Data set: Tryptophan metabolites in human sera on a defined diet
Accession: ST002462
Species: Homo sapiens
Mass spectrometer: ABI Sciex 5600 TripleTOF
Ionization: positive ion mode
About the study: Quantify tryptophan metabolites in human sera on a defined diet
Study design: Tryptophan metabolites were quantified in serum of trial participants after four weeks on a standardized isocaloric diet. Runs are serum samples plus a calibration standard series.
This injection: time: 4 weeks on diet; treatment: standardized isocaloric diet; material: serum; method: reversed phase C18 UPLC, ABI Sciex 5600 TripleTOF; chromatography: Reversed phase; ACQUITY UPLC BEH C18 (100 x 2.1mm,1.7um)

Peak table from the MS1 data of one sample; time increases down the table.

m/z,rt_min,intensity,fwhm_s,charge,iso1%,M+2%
105.963,5.10,3.3e1,23,-,-,-
175.133,5.14,3.9e2,11,-,-,-
371.143,5.14,3.8e2,14,-,-,-
341.132,5.14,3.7e2,9,-,-,-
142.099,5.14,3.1e2,9,-,-,-
155.095,5.14,1.7e2,9,-,-,-
261.161,5.14,1.6e2,23,-,-,-
225.279,5.14,1.5e2,18,-,-,-
171.098,5.14,1.5e2,14,-,-,-
131.129,5.14,1.2e2,18,-,-,-
79.004,5.14,1.1e2,18,-,-,-
211.116,5.14,9.3e1,9,-,-,-
163.956,5.14,9.0e1,28,-,-,-
70.996,5.14,6.9e1,48,-,-,-
223.930,5.14,4.9e1,18,-,-,-
70.070,5.14,4.7e1,25,-,-,-
215.147,5.18,5.6e2,14,-,-,-
119.097,5.18,1.2e2,18,-,-,-
211.153,5.18,9.9e1,16,-,-,-
279.190,5.18,9.1e1,18,-,-,-
174.131,5.18,5.9e1,25,-,-,-
255.259,5.22,6.2e1,23,-,-,-
193.937,5.22,5.6e1,41,-,-,-
212.150,5.25,1.5e2,28,-,-,-
160.978,5.25,6.4e1,28,-,-,-
229.178,5.29,4.5e2,9,-,-,-
183.120,5.29,3.8e2,7,-,-,-
137.999,5.29,1.8e2,18,-,-,-
243.909,5.29,1.3e2,21,-,-,-
147.126,5.29,1.2e2,32,-,-,-
161.111,5.29,1.1e2,21,-,-,-
163.128,5.29,1.1e2,25,-,-,-
148.948,5.29,8.7e1,32,-,-,-
221.141,5.29,7.9e1,16,-,-,-
127.087,5.29,6.3e1,37,-,-,-
214.136,5.29,6.1e1,14,-,-,-
154.102,5.33,7.2e1,41,-,-,-
258.047,5.37,4.7e2,18,-,-,-
267.210,5.37,3.1e2,14,-,-,-
372.145,5.37,1.9e2,16,-,-,-
126.981,5.37,1.6e2,25,-,-,-
234.007,5.37,1.4e2,14,-,-,-
116.985,5.37,1.2e2,46,-,-,-
107.058,5.37,1.2e2,11,-,-,-
355.148,5.37,1.2e2,34,-,-,-
184.904,5.37,1.1e2,25,-,-,-
259.045,5.37,1.1e2,11,-,-,-
137.075,5.37,1.0e2,55,-,-,-
232.205,5.37,1.0e2,46,-,-,-
262.884,5.37,1.0e2,23,-,-,-
258.913,5.37,8.9e1,14,-,-,-
355.109,5.37,8.8e1,18,-,-,-
201.980,5.37,7.8e1,23,-,-,-
84.085,5.37,7.5e1,7,-,-,-
95.056,5.37,6.6e1,21,-,-,-
253.207,5.37,6.4e1,23,-,-,-
153.069,5.37,6.4e1,44,-,-,-
85.035,5.37,5.3e1,23,-,-,-
86.103,5.41,5.3e2,9,-,-,-
141.104,5.41,5.2e2,9,-,-,-
95.093,5.41,4.9e2,7,-,-,-
151.089,5.41,4.1e2,11,-,-,-
145.063,5.41,2.3e2,14,-,-,-
81.076,5.41,2.0e2,18,-,-,-
105.079,5.41,2.0e2,16,-,-,-
179.088,5.41,1.3e2,14,-,-,-
133.076,5.41,6.6e1,25,-,-,-
163.091,5.41,6.1e1,16,-,-,-
239.094,5.41,5.3e1,18,-,-,-
235.120,5.45,1.5e2,14,-,-,-
152.085,5.45,9.4e1,11,-,-,-
186.005,5.45,5.9e1,14,-,-,-
369.397,5.48,1.8e2,18,-,-,-
91.512,5.48,6.0e1,18,-,-,-
68.998,5.48,5.5e1,23,-,-,-
128.119,5.52,4.3e2,9,-,-,-
335.164,5.52,3.4e2,37,-,-,-
122.107,5.52,2.8e2,14,-,-,-
159.978,5.52,2.6e2,12,-,-,-
231.204,5.52,2.6e2,18,-,-,-
151.126,5.52,1.8e2,12,-,-,-
135.958,5.52,1.3e2,14,-,-,-
179.121,5.52,1.1e2,16,-,-,-
138.991,5.52,1.0e2,44,-,-,-
116.938,5.52,9.6e1,11,-,-,-
203.166,5.52,9.2e1,30,-,-,-
102.099,5.52,8.9e1,44,-,-,-
108.054,5.52,8.3e1,21,-,-,-
155.016,5.52,7.0e1,23,-,-,-
202.973,5.52,6.8e1,25,-,-,-
125.976,5.52,5.4e1,46,-,-,-
83.055,5.52,5.1e1,9,-,-,-
97.108,5.56,5.5e2,7,-,-,-
79.060,5.56,4.5e2,9,-,-,-
91.061,5.56,2.1e2,12,-,-,-
93.077,5.56,1.8e2,16,-,-,-
303.174,5.56,1.7e2,14,-,-,-
83.092,5.56,1.5e2,18,-,-,-
100.120,5.56,1.1e2,9,-,-,-
214.168,5.56,9.3e1,18,-,-,-
251.154,5.56,8.6e1,23,-,-,-
233.118,5.60,7.8e1,28,-,-,-
243.195,5.68,4.8e2,9,-,-,-
239.182,5.71,1.0e2,23,-,-,-
271.144,5.75,7.1e2,9,-,-,-
353.359,5.75,2.3e2,25,-,-,-
253.131,5.75,2.2e2,7,-,-,-
157.098,5.75,1.1e2,16,-,-,-
178.141,5.75,8.5e1,18,-,-,-
132.974,5.75,7.1e1,37,-,-,-
139.123,5.79,3.8e2,9,-,-,-
174.130,5.79,3.0e2,11,-,-,-
132.113,5.79,2.7e2,14,-,-,-
205.108,5.79,2.4e2,25,-,-,-
249.214,5.79,1.4e2,14,-,-,-
193.103,5.79,1.2e2,21,-,-,-
121.111,5.79,1.2e2,18,-,-,-
237.195,5.79,1.1e2,34,-,-,-
199.071,5.79,1.1e2,9,-,-,-
188.086,5.79,1.1e2,41,-,-,-
197.933,5.79,1.1e2,18,-,-,-
295.153,5.79,9.7e1,18,-,-,-
305.188,5.79,9.3e1,18,-,-,-
153.067,5.79,8.0e1,14,-,-,-
185.005,5.79,7.9e1,14,-,-,-
172.010,5.79,7.8e1,46,-,-,-
139.999,5.79,7.7e1,21,-,-,-
245.916,5.79,7.5e1,16,-,-,-
186.002,5.79,6.8e1,32,-,-,-
142.099,5.79,6.4e1,21,-,-,-
151.936,5.79,6.3e1,39,-,-,-
165.080,5.79,5.4e1,23,-,-,-
133.040,5.79,5.0e1,23,-,-,-
103.964,5.79,4.8e1,28,-,-,-
259.180,5.83,3.3e2,12,-,-,-
203.073,5.83,1.3e2,21,-,-,-
262.887,5.83,1.0e2,18,-,-,-
209.963,5.83,8.9e1,16,-,-,-
200.092,5.83,8.3e1,16,-,-,-
255.259,5.83,7.8e1,21,-,-,-
225.106,5.83,7.3e1,16,-,-,-
181.950,5.83,6.0e1,16,-,-,-
151.090,5.87,7.7e2,14,-,-,-
333.226,5.87,7.1e2,11,1,20,-
183.120,5.87,6.3e2,14,-,-,-
123.091,5.87,3.7e2,9,-,-,-
311.242,5.87,3.2e2,11,-,-,-
223.119,5.87,9.1e1,21,-,-,-
182.098,5.87,8.3e1,21,-,-,-
133.941,5.87,7.3e1,117,-,-,-
282.308,5.87,6.4e1,21,-,-,-
150.141,5.87,6.3e1,21,-,-,-
99.956,5.87,4.3e1,28,-,-,-
356.306,5.91,1.3e2,11,-,-,-
211.122,5.91,1.0e2,16,-,-,-
147.058,5.91,4.9e1,9,-,-,-
116.080,5.94,7.2e1,53,-,-,-
281.081,5.94,6.0e1,14,-,-,-
391.331,5.98,3.6e2,18,-,-,-
353.357,5.98,2.6e2,23,1,22,-
283.146,5.98,2.3e2,7,-,-,-
241.278,5.98,2.0e2,30,-,-,-
279.191,5.98,1.7e2,7,-,-,-
275.920,5.98,1.6e2,28,-,-,-
221.140,5.98,1.4e2,21,-,-,-
270.308,5.98,1.4e2,37,-,-,-
273.161,5.98,1.3e2,32,-,-,-
105.078,5.98,1.1e2,21,-,-,-
367.339,5.98,1.0e2,9,-,-,-
234.116,5.98,1.0e2,25,-,-,-
158.095,5.98,9.1e1,21,-,-,-
258.914,5.98,8.6e1,28,-,-,-
141.083,5.98,8.6e1,21,-,-,-
258.129,5.98,8.3e1,14,-,-,-
160.978,5.98,8.2e1,28,-,-,-
132.014,5.98,6.6e1,11,-,-,-
395.377,5.98,5.7e1,11,-,-,-
98.068,5.98,5.3e1,32,-,-,-
95.057,5.98,4.9e1,14,-,-,-
352.352,6.02,4.9e2,25,-,-,-
197.099,6.02,3.0e2,16,-,-,-
231.201,6.02,2.9e2,64,-,-,-
335.162,6.02,2.6e2,23,-,-,-
111.090,6.02,2.4e2,9,-,-,-
313.179,6.02,2.1e2,32,-,-,-
418.242,6.02,2.0e2,21,-,-,-
347.207,6.02,1.6e2,14,-,-,-
91.061,6.02,1.6e2,28,-,-,-
225.281,6.02,1.5e2,23,-,-,-
83.091,6.02,1.4e2,11,-,-,-
139.087,6.02,1.2e2,18,-,-,-
351.346,6.02,8.8e1,23,-,-,-
239.262,6.02,8.1e1,18,-,-,-
295.185,6.02,7.9e1,23,-,-,-
223.088,6.02,7.3e1,37,-,-,-
116.983,6.02,6.8e1,44,-,-,-
271.293,6.02,6.6e1,37,-,-,-
277.250,6.06,4.0e2,25,-,-,-
137.109,6.06,3.0e2,14,-,-,-
141.102,6.06,3.0e2,18,-,-,-
271.081,6.06,2.6e2,14,-,-,-
119.095,6.06,2.6e2,14,-,-,-
225.070,6.06,2.2e2,11,-,-,-
234.007,6.06,2.2e2,28,-,-,-
369.393,6.06,2.0e2,67,-,-,-
161.028,6.06,1.9e2,28,-,-,-
355.107,6.06,1.8e2,16,-,-,-
327.117,6.06,1.6e2,18,-,-,-
139.124,6.06,1.5e2,14,-,-,-
112.088,6.06,1.5e2,7,-,-,-
152.121,6.06,1.5e2,7,-,-,-
225.982,6.06,1.4e2,32,-,-,-
87.950,6.06,1.4e2,25,-,-,-
132.078,6.06,1.3e2,23,-,-,-
107.959,6.06,1.3e2,18,-,-,-
209.138,6.06,1.3e2,60,-,-,-
147.127,6.06,1.3e2,16,-,-,-
135.056,6.06,1.2e2,37,-,-,-
131.979,6.06,1.2e2,44,-,-,-
355.146,6.06,1.2e2,18,-,-,-
146.946,6.06,1.1e2,44,-,-,-
174.095,6.06,9.6e1,41,-,-,-
136.124,6.06,8.5e1,46,-,-,-
225.936,6.06,7.9e1,18,-,-,-
159.128,6.06,5.3e1,23,-,-,-
273.211,6.10,6.9e2,9,-,-,-
67.058,6.10,2.0e2,12,-,-,-
179.123,6.10,1.9e2,16,-,-,-
125.997,6.10,5.3e1,25,-,-,-
131.062,6.10,4.6e1,21,-,-,-
154.138,6.13,1.4e2,25,-,-,-
171.164,6.13,8.5e1,69,-,-,-
170.100,6.13,8.2e1,18,-,-,-
79.060,6.13,5.5e1,18,-,-,-
186.240,6.17,6.9e2,9,1,17,-
125.070,6.17,3.7e2,11,-,-,-
154.100,6.17,8.0e1,14,-,-,-
239.171,6.17,6.3e1,18,-,-,-
131.962,6.17,5.9e1,39,-,-,-
314.242,6.21,1.9e2,11,-,-,-
160.110,6.21,7.3e1,34,-,-,-
143.120,6.21,7.3e1,11,-,-,-
139.088,6.25,2.4e2,11,-,-,-
218.046,6.25,2.3e2,11,-,-,-
313.246,6.25,1.5e2,14,-,-,-
108.053,6.25,5.0e1,39,-,-,-
377.257,6.29,3.5e2,14,-,-,-
120.091,6.29,3.0e2,11,-,-,-
208.117,6.29,2.0e2,18,-,-,-
372.299,6.29,1.9e2,11,-,-,-
281.225,6.29,1.0e2,14,-,-,-
232.204,6.29,6.7e1,67,-,-,-
133.941,6.29,4.5e1,18,-,-,-
130.076,6.33,6.7e2,16,-,-,-
234.119,6.33,3.1e2,11,-,-,-
268.131,6.33,7.9e1,16,-,-,-
252.183,6.36,6.8e2,7,-,-,-
244.137,6.36,9.6e1,11,-,-,-
219.125,6.36,6.2e1,23,-,-,-
154.979,6.36,5.7e1,18,-,-,-
310.211,6.40,7.6e2,9,-,-,-
236.192,6.40,4.7e2,28,-,-,-
153.038,6.40,4.7e2,9,-,-,-
303.212,6.40,3.3e2,16,-,-,-
175.052,6.40,2.8e2,14,-,-,-
313.179,6.40,2.8e2,23,-,-,-
193.141,6.40,1.8e2,21,-,-,-
210.132,6.40,1.4e2,21,-,-,-
265.132,6.40,1.2e2,18,-,-,-
147.093,6.40,8.6e1,39,-,-,-
138.068,6.40,8.1e1,37,-,-,-
271.143,6.40,7.3e1,18,-,-,-
245.099,6.40,6.1e1,9,-,-,-
151.126,6.44,3.3e2,18,-,-,-
179.124,6.44,2.8e2,14,-,-,-
215.148,6.44,2.2e2,9,-,-,-
161.112,6.44,1.4e2,18,-,-,-
141.004,6.44,1.0e2,30,-,-,-
358.241,6.44,7.7e1,18,-,-,-
113.069,6.44,7.3e1,46,-,-,-
336.166,6.44,6.7e1,25,-,-,-
169.139,6.44,6.4e1,21,-,-,-
170.096,6.44,5.1e1,21,-,-,-
156.084,6.44,4.9e1,21,-,-,-
153.142,6.52,3.1e2,14,-,-,-
153.105,6.52,2.5e2,21,-,-,-
171.014,6.52,2.4e2,21,-,-,-
107.094,6.52,2.0e2,16,-,-,-
203.074,6.52,1.5e2,41,-,-,-
93.077,6.52,1.3e2,21,-,-,-
134.083,6.52,1.0e2,18,-,-,-
293.166,6.52,6.9e1,28,-,-,-
104.079,6.52,6.4e1,110,-,-,-
68.998,6.52,6.1e1,23,-,-,-
96.052,6.52,5.9e1,80,-,-,-
127.086,6.52,5.4e1,32,-,-,-
72.085,6.52,5.1e1,44,-,-,-
138.000,6.52,5.0e1,32,-,-,-
140.082,6.59,1.9e2,14,-,-,-
56.968,6.59,1.4e2,115,-,-,-
84.003,6.59,1.4e2,18,-,-,-
193.104,6.59,1.4e2,21,-,-,-
237.192,6.59,9.7e1,32,-,-,-
135.091,6.59,6.2e1,30,-,-,-
99.957,6.59,5.0e1,46,-,-,-
132.974,6.59,4.9e1,14,-,-,-
75.049,6.59,3.9e1,18,-,-,-
70.069,6.63,7.8e1,14,-,-,-
421.289,6.67,4.2e2,9,-,-,-
335.163,6.67,2.8e2,34,-,-,-
301.179,6.67,1.7e2,25,-,-,-
341.129,6.67,1.5e2,30,-,-,-
181.141,6.67,1.1e2,21,-,-,-
116.983,6.67,8.8e1,55,-,-,-
169.103,6.67,8.6e1,44,-,-,-
351.344,6.67,8.3e1,30,-,-,-
243.147,6.67,7.2e1,18,-,-,-
207.160,6.67,6.4e1,21,-,-,-
225.280,6.67,6.3e1,39,-,-,-
239.115,6.75,5.7e2,14,-,-,-
146.073,6.75,2.7e2,9,-,-,-
155.085,6.75,2.7e2,7,-,-,-
325.258,6.75,2.5e2,12,-,-,-
221.101,6.75,1.3e2,16,-,-,-
164.088,6.75,6.1e1,16,-,-,-
168.082,6.75,5.4e1,25,-,-,-
158.132,6.79,6.7e2,7,-,-,-
175.051,6.79,5.9e2,9,-,-,-
347.243,6.79,5.4e2,14,1,25,-
183.119,6.79,5.2e2,9,-,-,-
226.039,6.79,3.0e2,7,-,-,-
208.151,6.79,2.8e2,9,-,-,-
137.108,6.79,2.7e2,12,-,-,-
169.138,6.79,1.7e2,7,-,-,-
215.046,6.79,1.5e2,16,-,-,-
225.133,6.79,1.4e2,14,-,-,-
195.139,6.79,1.4e2,9,-,-,-
119.096,6.79,1.3e2,16,-,-,-
327.114,6.79,1.3e2,16,-,-,-
165.106,6.79,1.3e2,25,-,-,-
163.127,6.79,1.0e2,21,-,-,-
102.020,6.79,9.8e1,11,-,-,-
155.121,6.82,2.9e2,12,-,-,-
148.088,6.82,4.7e1,9,-,-,-
121.111,6.86,7.5e2,9,-,-,-
138.140,6.86,7.4e2,14,-,-,-
149.108,6.86,5.1e2,9,-,-,-
167.123,6.86,4.5e2,9,-,-,-
213.134,6.86,6.8e1,14,-,-,-
187.076,6.94,1.2e2,18,-,-,-
279.151,6.94,1.1e2,41,-,-,-
172.114,6.94,6.7e1,34,-,-,-
201.093,6.94,6.6e1,14,-,-,-
158.170,6.94,5.3e1,18,-,-,-
108.970,6.98,4.1e1,21,-,-,-
273.197,7.02,7.1e2,18,1,15,-
352.352,7.02,5.8e2,53,-,-,-
241.094,7.02,3.3e2,11,-,-,-
336.167,7.02,2.4e2,12,-,-,-
145.062,7.02,2.2e2,11,-,-,-
140.082,7.02,2.1e2,11,-,-,-
229.165,7.02,2.1e2,23,-,-,-
355.152,7.02,1.8e2,16,-,-,-
145.968,7.02,1.7e2,21,-,-,-
175.131,7.02,1.7e2,23,-,-,-
151.089,7.02,1.6e2,18,-,-,-
97.962,7.02,1.4e2,23,-,-,-
268.131,7.02,1.3e2,18,-,-,-
257.166,7.02,1.2e2,18,-,-,-
125.997,7.02,1.1e2,44,-,-,-
258.916,7.02,1.1e2,32,-,-,-
171.095,7.02,1.1e2,25,-,-,-
225.983,7.02,8.5e1,28,-,-,-
139.087,7.02,8.1e1,11,-,-,-
115.948,7.02,7.8e1,7,-,-,-
91.019,7.02,7.7e1,14,-,-,-
154.103,7.02,7.5e1,34,-,-,-
135.093,7.02,7.5e1,14,-,-,-
171.013,7.02,6.3e1,23,-,-,-
82.019,7.02,5.1e1,37,-,-,-
310.235,7.05,5.3e2,16,-,-,-
149.058,7.05,2.5e2,16,-,-,-
123.065,7.05,2.1e2,34,-,-,-
285.164,7.05,1.4e2,21,-,-,-
141.001,7.05,1.2e2,30,-,-,-
144.115,7.05,8.8e1,62,-,-,-
243.911,7.05,7.7e1,28,-,-,-
118.948,7.05,4.4e1,28,-,-,-
153.141,7.09,7.2e2,11,-,-,-
199.115,7.09,2.7e2,23,-,-,-
135.128,7.09,2.7e2,14,-,-,-
158.133,7.09,2.4e2,14,-,-,-
193.139,7.09,2.0e2,14,-,-,-
267.150,7.09,1.8e2,23,-,-,-
200.150,7.09,1.3e2,16,-,-,-
182.980,7.09,1.3e2,28,-,-,-
249.137,7.09,1.1e2,16,-,-,-
305.188,7.09,9.5e1,16,-,-,-
111.974,7.09,8.5e1,23,-,-,-
174.093,7.09,5.9e1,25,-,-,-
